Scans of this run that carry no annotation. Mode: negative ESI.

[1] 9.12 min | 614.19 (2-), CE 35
peak_mz | Rel. Int.
466.09 | 17
523.62 | 39
567.85 | 100
568.81 | 34
570.12 | 13
570.96 | 9
590.52 | 79
591.46 | 39
595.77 | 61
596.82 | 47
606.05 | 18

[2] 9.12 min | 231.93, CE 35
peak_mz | Rel. Int.
185.53 | 3
187.92 | 100

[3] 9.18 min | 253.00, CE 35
peak_mz | Rel. Int.
207.06 | 100
208.99 | 3

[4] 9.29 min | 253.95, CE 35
peak_mz | Rel. Int.
179.14 | 2
181.28 | 6
207.26 | 31
208.06 | 100
209.14 | 11
209.96 | 9
216.09 | 3
218.03 | 38
225.91 | 5
236.06 | 79
239.12 | 5

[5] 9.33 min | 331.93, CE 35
peak_mz | Rel. Int.
217.76 | 6
239.97 | 3
285.99 | 100
286.69 | 3
287.89 | 8
314.03 | 2

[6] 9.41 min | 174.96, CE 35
peak_mz | Rel. Int.
130.94 | 100
146.90 | 20

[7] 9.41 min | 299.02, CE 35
peak_mz | Rel. Int.
253.08 | 100
254.89 | 13
276.49 | 2
280.86 | 8

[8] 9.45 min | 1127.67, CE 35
peak_mz | Rel. Int.
1082.79 | 100

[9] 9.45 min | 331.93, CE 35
peak_mz | Rel. Int.
160.79 | 3
239.51 | 8
245.93 | 7
285.97 | 100
287.54 | 17
303.93 | 5
313.84 | 16

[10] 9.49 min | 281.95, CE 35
peak_mz | Rel. Int.
235.95 | 100
263.96 | 9

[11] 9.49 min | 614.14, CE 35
peak_mz | Rel. Int.
226.31 | 11
304.87 | 55
456.53 | 23
523.79 | 39
525.52 | 54
552.92 | 88
567.93 | 20
582.72 | 41
584.56 | 100
596.04 | 37

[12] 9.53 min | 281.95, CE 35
peak_mz | Rel. Int.
235.96 | 100
237.90 | 5
253.49 | 4
263.99 | 4

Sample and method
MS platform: LTQ-FT (Thermo Fisher Scientific)
Sample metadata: blank injection
Dataset: LC-MS analysis of parsley
